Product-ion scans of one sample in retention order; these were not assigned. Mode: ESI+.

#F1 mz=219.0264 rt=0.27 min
162.052/999|85.028/794|82.945/451|159.064/390|90.977/289|164.027/228|160.034/198|177.023/129
219.027/120|158.970/115|174.142/88|180.994/83|203.049/77|217.134/77|130.996/74|174.996/74
86.030/72|127.043/72

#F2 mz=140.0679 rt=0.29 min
80.948/999|140.066/759|82.944/287|82.018/154|121.042/113|96.086/110|123.029/72

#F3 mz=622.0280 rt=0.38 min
622.028/999|540.002/202|477.989/73|245.935/55|393.976/52|149.949/37|413.975/36|247.933/33
289.944/33|246.916/31|439.044/31|475.996/30|274.927/28|268.925/28|212.913/26|267.943/26
126.972/26|269.930/25

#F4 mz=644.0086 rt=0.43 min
644.018/999|203.051/224|234.983/193|213.005/173|188.059/104|515.874/104|293.995/102|226.045/99
154.969/97|590.910/97|382.762/94|280.089/86|284.855/79|267.002/76|450.890/76|260.083/69
398.024/69|466.819/69

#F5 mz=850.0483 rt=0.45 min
808.001/999|850.061/319|675.976/145|808.990/131|451.951/115|228.911/110|256.977/98|167.937/87
203.056/73|315.176/66|682.850/63|229.925/62|299.926/62|309.972/62|332.104/62|501.015/60
210.917/58|294.923/58

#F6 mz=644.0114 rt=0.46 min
644.018/999|192.039/191|176.061/188|203.059/188|234.989/176|455.038/153|491.811/149|248.088/145
378.073/145|210.993/142|298.890/138|304.968/130|349.056/130|511.717/130|186.971/119|194.040/111
430.981/111|460.883/111

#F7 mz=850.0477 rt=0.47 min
808.004/999|808.996/157|850.044/153|203.042/104|141.036/64|807.930/64|171.991/61|225.137/56
675.986/56|431.945/55|452.952/55|655.715/55|302.124/52|632.904/52|646.777/51|213.003/49
325.989/49|451.917/49

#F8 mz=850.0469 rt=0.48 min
808.001/999|850.047/262|808.990/159|248.916/89|675.985/76|245.940/74|226.048/61|255.985/61
563.971/60|176.065/59|631.091/59|301.934/55|598.861/53|309.979/51|119.998/50|807.924/48
175.987/47|583.980/47

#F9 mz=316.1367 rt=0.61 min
316.138/999|257.253/206|287.044/153|196.097/131|223.994/131|143.026/104|272.141/102|140.029/96
274.180/88|271.047/86|183.061/83|194.946/83|192.006/80|177.002/78|236.125/78|197.090/75
307.085/72|154.067/70

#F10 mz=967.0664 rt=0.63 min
922.016/999|923.010/486|921.935/271|677.977/215|175.033/174|534.849/154|124.040/151|173.958/141
374.937/127|655.948/127|923.993/127|321.925/124|228.904/117|250.907/117|521.852/117|299.069/114
695.893/114|133.096/111

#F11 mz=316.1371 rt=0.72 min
316.139/999|257.238/175|256.980/130|228.902/128|78.903/120|298.100/117|203.937/96|229.987/96
107.085/90|227.965/88|177.160/85|168.017/77|296.238/74|298.142/72|135.111/61|314.218/50
231.935/37|198.987/32

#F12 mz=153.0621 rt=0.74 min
134.940/999|125.057/913|107.086/548|95.016/505|134.990/451|95.050/429|93.029/354|143.895/290
99.001/215|118.939/172

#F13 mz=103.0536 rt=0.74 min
103.055/999|84.960/294

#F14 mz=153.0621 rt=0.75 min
153.065/999|99.001/116|106.987/113|136.036/107|106.053/97|81.033/94|134.986/70|139.012/46

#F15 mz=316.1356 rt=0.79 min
316.140/999|297.108/212|177.016/198|236.122/198|140.000/170|152.054/170|250.941/170|120.079/161
294.868/147|158.991/134|196.086/129|126.966/124|228.969/120|238.837/110|188.068/106|298.120/106
215.980/97|247.087/97

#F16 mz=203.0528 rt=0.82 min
159.972/999|141.959/991|84.962/328|160.993/281|184.970/278|113.962/235|179.001/212|97.971/201
136.947/185|159.946/181|145.067/177|116.105/174|154.956/162|83.085/154|102.967/154|143.004/154
131.972/147|156.964/147

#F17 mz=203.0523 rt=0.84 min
159.970/999|141.958/865|118.942/459|84.960/424|136.955/415|178.998/327|203.053/278|177.980/202
113.958/190|163.028/155|98.976/131|160.973/131|174.004/131|146.975/129|97.968/117|124.038/114
184.966/111|163.010/108

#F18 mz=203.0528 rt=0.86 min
159.969/999|141.957/507|203.051/501|179.001/296|163.031/285|84.960/169|165.033/166|133.076/142
142.953/142|181.037/142|100.932/113|116.068/110|160.972/107|88.929/104|89.938/104|97.968/98
143.007/92|136.955/86

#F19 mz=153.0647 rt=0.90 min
153.066/999|136.038/136|106.003/134|107.069/82|134.988/77|125.056/75|93.034/61|133.928/59
120.967/55|106.992/54|137.095/54|111.043/50|84.041/46|150.980/44

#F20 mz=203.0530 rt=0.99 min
159.969/999|141.957/771|145.063/380|118.938/304|178.999/275|203.053/199|181.042/192|191.111/185
97.973/162|162.004/139|163.029/139|184.967/139|105.955/132|197.008/132|156.966/129|84.959/126
146.033/126|142.960/122

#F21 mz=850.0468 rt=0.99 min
807.999/999|809.005/247|850.053/201|563.973/117|268.916/82|245.940/80|583.973/73|396.838/71
436.938/71|354.975/69|609.024/67|181.063/65|332.775/65|248.916/61|238.960/58|271.937/58
374.018/58|704.841/58

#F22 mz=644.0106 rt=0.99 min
644.011/999|200.220/146|496.829/139|425.089/128|533.184/128|218.972/117|283.052/110|477.061/110
299.047/103|420.375/100|496.161/100|354.067/92|318.066/89|601.043/89|455.913/82|489.199/82
530.500/75|413.897/64

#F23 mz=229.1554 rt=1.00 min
146.971/999|182.985/819|207.968/759|148.976/739|193.923/739|204.966/719|188.007/699|121.083/659
84.958/599|90.974/599|162.962/579|97.991/559|184.096/539|142.089/480|195.092/480|186.941/420
115.072/340|181.948/340

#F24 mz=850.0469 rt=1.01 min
808.005/999|850.041/393|809.008/249|246.928/94|809.663/91|543.967/86|244.927/84|675.976/82
320.917/66|433.935/66|391.903/63|693.333/61|449.756/60|164.965/57|790.022/57|247.931/52
440.839/52|606.293/50

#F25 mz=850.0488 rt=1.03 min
808.003/999|850.048/207|655.968/115|227.920/103|675.990/81|173.025/67|616.527/65|260.929/57
133.981/54|239.998/53|359.946/53|320.911/51|636.971/50|480.002/49|181.952/47|304.927/47
185.949/46|288.018/45

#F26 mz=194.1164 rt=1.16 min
194.119/999|135.044/298|83.931/172|79.043/146|84.961/129|177.054/129|107.045/119|116.932/109
166.953/109|176.104/106|175.032/103|116.965/99|138.066/99|136.045/83|176.984/76

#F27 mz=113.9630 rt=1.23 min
113.965/999|100.940/176

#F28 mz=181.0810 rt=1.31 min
159.969/999|141.959/737|181.079/318|157.975/297|97.969/186|140.023/128|135.035/122|100.931/108
139.033/108|176.969/108|130.965/99|143.999/99|95.973/90|131.974/90|90.946/87|89.945/76
163.056/76|85.027/73

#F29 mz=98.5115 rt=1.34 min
96.007/999|87.003/343

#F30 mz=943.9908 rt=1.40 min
943.991/999|670.558/125|188.071/121|605.599/106|249.064/101|568.619/97|205.080/89|298.943/89
559.005/87|164.922/84|691.175/84|775.078/84|131.067/82|143.071/82|205.099/82|227.078/82
439.081/80|464.122/80

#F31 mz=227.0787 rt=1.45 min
227.081/999|97.970/140|88.932/103|203.998/100|159.965/95|159.008/93|169.125/93|183.047/93
93.070/91|182.055/88|182.107/88|185.985/86|113.963/83|84.958/76|210.052/76|111.982/73
195.010/73|145.929/66

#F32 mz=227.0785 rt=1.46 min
227.081/999|210.060/137|167.045/125|143.997/117|181.134/105|168.148/97|141.994/90|163.991/90
131.083/82|142.984/80|201.006/80|148.991/77|125.986/67|183.114/67|191.046/57|187.008/47
145.948/45|204.999/45

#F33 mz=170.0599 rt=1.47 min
170.061/999|115.054/201|142.064/183|126.091/107|146.022/103|141.102/101|113.955/87|127.838/78
152.964/74|107.957/67|110.977/67|155.091/63

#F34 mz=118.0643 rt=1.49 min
118.065/999|78.001/38|115.052/32|96.010/31|107.020/30|98.975/23|96.029/20|91.053/15

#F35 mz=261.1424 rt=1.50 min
132.102/999|84.043/459|126.045/370|160.993/370|158.968/318|237.941/318|132.078/311|141.955/296
168.050/296|158.994/281|243.046/281|205.801/259|129.979/252|218.038/229|187.097/222|198.975/222
113.964/215|172.109/215

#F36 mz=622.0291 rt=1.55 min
622.028/999|540.002/122|477.992/77|331.957/41|287.944/35|393.968/34|226.978/28|254.939/28
267.942/26|185.960/25|274.934/25|212.912/25|429.120/25|268.918/23|329.947/23|289.944/23
351.960/23|351.979/23

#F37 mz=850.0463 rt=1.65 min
807.999/999|809.000/233|675.971/112|676.979/88|167.935/82|339.930/82|665.897/82|319.936/78
299.927/77|215.009/74|841.306/74|234.019/72|610.475/71|765.829/71|449.465/68|543.961/67
175.034/64|228.059/64

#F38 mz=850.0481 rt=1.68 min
807.998/999|245.932/138|236.961/117|243.942/92|176.033/85|558.446/73|210.057/59|325.101/58
225.932/55|365.056/55|553.987/55|563.967/55|175.022/54|197.989/52|326.948/52|708.540/52
209.080/49|250.884/49

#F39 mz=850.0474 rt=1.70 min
808.004/999|850.042/268|809.007/145|227.924/126|411.933/91|243.942/76|245.002/76|558.911/76
525.985/71|701.056/69|665.028/66|391.040/63|85.099/61|191.067/61|245.939/61|596.100/60
613.579/58|810.008/58

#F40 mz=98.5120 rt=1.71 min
87.004/999|85.023/231|96.003/191

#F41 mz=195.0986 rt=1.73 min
195.100/999|135.043/99|99.957/50|177.058/47|105.032/42|152.964/41|155.204/39|168.102/36
109.081/35|131.001/35|139.038/32|142.048/32|98.989/31|186.968/30|123.960/29|166.989/29
167.118/29|132.956/25

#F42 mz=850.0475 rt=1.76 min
807.998/999|850.057/144|228.912/130|808.993/128|824.255/96|227.925/94|390.107/94|535.003/88
209.082/86|398.265/80|675.972/80|634.682/78|229.040/77|842.828/77|138.977/73|810.013/73
93.086/69|339.932/69

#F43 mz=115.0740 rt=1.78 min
115.074/999|97.064/447|100.010/304|90.947/186

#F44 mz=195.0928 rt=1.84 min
195.090/999|138.065/301|139.067/43|135.041/24|173.018/21|110.069/20|134.987/20|149.059/17
144.963/17|109.052/17|89.056/16|86.953/15|91.054/14|110.043/13|146.009/12|188.970/12
151.066/9

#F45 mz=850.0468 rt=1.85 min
808.001/999|850.044/205|245.932/191|809.008/156|287.101/114|299.860/101|810.009/98|254.960/87
111.980/86|242.170/86|412.931/84|475.380/84|682.003/84|319.926/82|847.383/80|656.072/79
297.931/77|662.988/77

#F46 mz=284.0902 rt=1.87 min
91.053/999|277.083/368|243.095/315|268.039/276|109.098/256|181.078/256|152.029/250|159.089/250
169.057/250|86.035/243|124.009/243|139.149/230|123.052/223|153.126/223|217.042/223|275.028/223
189.005/210|188.060/197

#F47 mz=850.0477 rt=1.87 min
808.004/999|850.051/226|809.003/207|675.965/184|563.979/140|299.926/128|371.031/123|588.010/105
86.094/102|433.012/102|523.979/102|695.936/98|210.962/93|245.933/93|227.925/91|297.988/91
317.002/91|579.838/91

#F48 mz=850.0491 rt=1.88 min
808.007/999|850.052/469|809.014/161|247.932/91|195.103/87|693.984/84|248.919/74|636.613/74
425.091/72|810.997/72|648.824/71|363.972/68|679.316/68|570.496/62|466.521/60|207.918/57
257.952/57|276.968/57

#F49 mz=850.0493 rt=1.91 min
808.003/999|809.006/164|199.013/144|675.977/144|850.056/141|212.912/122|693.993/108|319.940/106
191.962/104|698.926/102|685.979/99|614.096/97|514.906/95|535.214/93|302.943/91|327.097/88
518.884/88|299.927/86

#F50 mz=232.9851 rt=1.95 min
232.988/999|153.030/200|210.976/67|147.000/58|204.056/57|163.033/54|132.103/53|181.040/53
191.116/53|144.003/49|145.069/46|214.088/46|216.121/42|125.986/40|87.082/39|145.100/39
154.032/39|187.091/39

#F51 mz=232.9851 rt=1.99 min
232.989/999|153.025/193|161.108/114|155.041/100|77.039/95|203.935/82|201.104/79|125.934/74
125.986/69|189.999/69|161.982/55

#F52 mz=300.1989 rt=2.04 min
300.199/999|193.140/367|250.149/197|123.116/135|145.050/107|217.123/100|202.105/81|102.090/80
184.129/74|132.084/72|123.077/69|222.192/69|239.124/69|212.981/65|241.068/64|137.979/62
279.019/61|228.124/58

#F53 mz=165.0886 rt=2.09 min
165.090/999|124.090/129|102.967/120|104.008/96|84.959/93|162.008/76|119.047/61|145.036/35

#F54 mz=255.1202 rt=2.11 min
255.123/999|181.081/256|181.061/136|102.089/130|127.072/123|138.067/123|164.119/120|197.081/117
159.969/111|237.962/98|231.940/92|123.043/89|177.165/89|233.025/89|127.944/85|251.051/79
118.960/76|172.970/76

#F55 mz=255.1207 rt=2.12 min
255.122/999|181.083/673|194.941/224|195.096/181|114.982/161|237.121/161|183.060/157|237.061/157
80.948/150|170.064/142|137.096/134|238.144/130|208.793/126|145.017/122|215.084/118|91.056/114
177.092/106|196.094/79

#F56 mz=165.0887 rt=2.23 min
165.090/999|144.061/194|93.067/164|135.038/147|161.061/126|148.038/123|122.019/116|143.999/112
121.101/106|126.032/95|117.957/78|162.001/78|124.084/65|142.963/55|146.023/48

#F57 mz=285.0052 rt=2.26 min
267.980/999|265.979/354|225.971/279|223.973/120|117.057/106|158.083/106|268.986/95|143.073/89
283.149/86|169.051/79|285.006/77|211.986/75|222.981/71|266.984/69|146.996/54|224.973/51
283.126/51|241.141/44

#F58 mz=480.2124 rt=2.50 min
480.216/999|285.124/414|267.107/307|463.181/151|301.159/130|224.112/127|280.160/127|403.167/125
315.146/122|197.084/119|239.119/119|189.101/116|457.112/116|303.083/113|223.997/110|307.117/107
345.162/107|383.971/107

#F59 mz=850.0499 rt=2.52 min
807.997/999|850.038/242|809.000/169|175.985/144|451.944/127|371.070/108|300.923/97|464.183/90
300.151/88|823.756/88|151.006/79|299.930/79|303.044/74|709.064/74|471.114/70|227.927/68
691.654/68|493.168/66

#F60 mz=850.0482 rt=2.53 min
808.004/999|850.052/347|809.004/235|675.976/148|809.047/111|227.921/88|723.328/80|807.937/75
256.963/70|339.986/70|232.056/68|678.306/68|138.980/66|447.001/66|246.918/65|391.014/65
720.802/65|484.974/63

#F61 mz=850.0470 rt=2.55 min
808.003/999|850.047/366|808.994/124|623.833/120|675.969/111|226.917/103|253.011/99|369.945/96
523.953/86|261.954/82|617.828/81|618.522/81|514.964/75|165.950/73|404.941/73|337.939/71
618.003/71|83.022/69

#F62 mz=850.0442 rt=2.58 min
807.996/999|850.051/159|675.981/136|808.995/127|245.941/94|495.068/74|810.000/74|435.927/73
164.959/70|338.943/65|847.003/63|82.947/60|596.578/60|248.917/59|123.997/57|513.985/57
571.565/57|360.976/56

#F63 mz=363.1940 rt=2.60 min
86.096/999|159.093/362|132.102/251|277.135/124|343.702/115|287.135/104|144.044/97|132.075/93
122.067/84|239.117/84|323.177/84|168.098/81|309.688/80|255.109/78|294.169/73|301.912/71
123.054/68|310.160/68

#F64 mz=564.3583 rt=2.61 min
564.351/999|547.340/653|133.084/415|89.059/343|548.330/224|90.063/146|134.089/131|341.989/125
395.193/119|215.083/116|531.505/116|198.133/113|332.072/110|414.013/110|419.167/110|446.889/110
239.148/107|403.246/107

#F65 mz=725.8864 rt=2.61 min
725.887/999|173.128/366|646.353/343|594.291/317|629.418/226|155.080/192|516.252/189|274.091/173
375.909/170|279.110/162|395.206/162|601.521/162|453.171/158|564.776/158|603.804/158|656.898/158
402.677/155|86.095/151

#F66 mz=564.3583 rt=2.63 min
564.353/999|547.346/602|133.087/566|548.340/406|284.106/301|89.056/292|297.093/192|155.078/182
126.966/178|223.143/178|315.001/178|551.504/178|464.982/173|526.378/173|236.967/169|394.196/169
159.099/164|249.121/164

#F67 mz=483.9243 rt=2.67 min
86.094/999|159.092/839|132.101/492|160.096/332|277.143/318|225.168/290|130.066/280|402.230/269
279.116/245|167.086/199|481.243/182|371.212/175|379.262/164|416.220/161|345.055/157|132.081/150
227.027/150|357.160/150

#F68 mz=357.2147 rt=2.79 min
357.215/999|250.156/840|143.095/297|202.109/246|216.120/234|123.117/148|184.028/56|263.159/56
145.049/53|115.036/51|325.107/45|159.059/43|296.828/43|140.142/42|278.038/42|169.106/41
209.945/40|245.152/40

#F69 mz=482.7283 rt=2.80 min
482.730/999|86.096/364|132.102/233|441.102/196|385.162/172|377.985/161|182.128/155|438.232/151
165.080/148|311.095/148|223.072/144|284.092/144|402.035/144|355.227/141|298.955/137|311.145/137
256.140/134|110.070/120

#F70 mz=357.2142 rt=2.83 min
357.213/999|216.122/520|355.212/291|250.145/267|202.104/249|123.115/244|130.063/230|251.113/220
146.932/216|159.068/211|176.094/206|124.074/202|119.000/197|238.050/178|196.864/169|190.946/164
181.076/160|182.911/160

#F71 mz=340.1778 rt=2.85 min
340.177/999|196.100/103|166.092/99|191.026/87|240.134/85|180.985/81|170.057/75|223.173/75
144.079/73|273.852/69|216.964/67|239.005/67|331.213/63|196.136/59|321.125/59|214.015/57
194.087/53|273.012/53

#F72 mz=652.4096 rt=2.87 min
652.415/999|133.088/593|636.398/406|525.506/340|639.812/340|490.708/333|531.203/313|612.278/300
200.860/286|469.148/280|498.809/280|650.270/280|269.091/273|251.143/266|356.932/266|134.041/240
177.113/240|366.412/240

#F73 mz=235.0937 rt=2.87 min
148.110/999|114.129/749|217.987/678|165.064/642|101.061/607|133.065/535|174.971/464|193.927/464
216.119/428|84.957/411|165.187/357|117.951/339|230.995/303

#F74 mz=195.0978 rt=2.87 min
195.098/999|89.060/281|125.092/274|135.046/267|135.077/260|152.065/260|181.987/246|113.951/239
166.996/239|172.991/239|174.004/233|135.103/226|108.989/212|136.046/192|138.066/192|154.968/171
174.961/164|153.999/157

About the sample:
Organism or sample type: Homo sapiens
Instrument: maXis 4G
Study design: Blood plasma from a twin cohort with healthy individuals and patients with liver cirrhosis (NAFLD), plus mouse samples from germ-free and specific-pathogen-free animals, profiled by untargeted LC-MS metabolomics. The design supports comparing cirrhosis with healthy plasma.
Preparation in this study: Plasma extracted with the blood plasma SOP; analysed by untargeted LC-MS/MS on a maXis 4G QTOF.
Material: blood plasma
Clinical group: liver cirrhosis
Title: Nobel twin study blood plasma
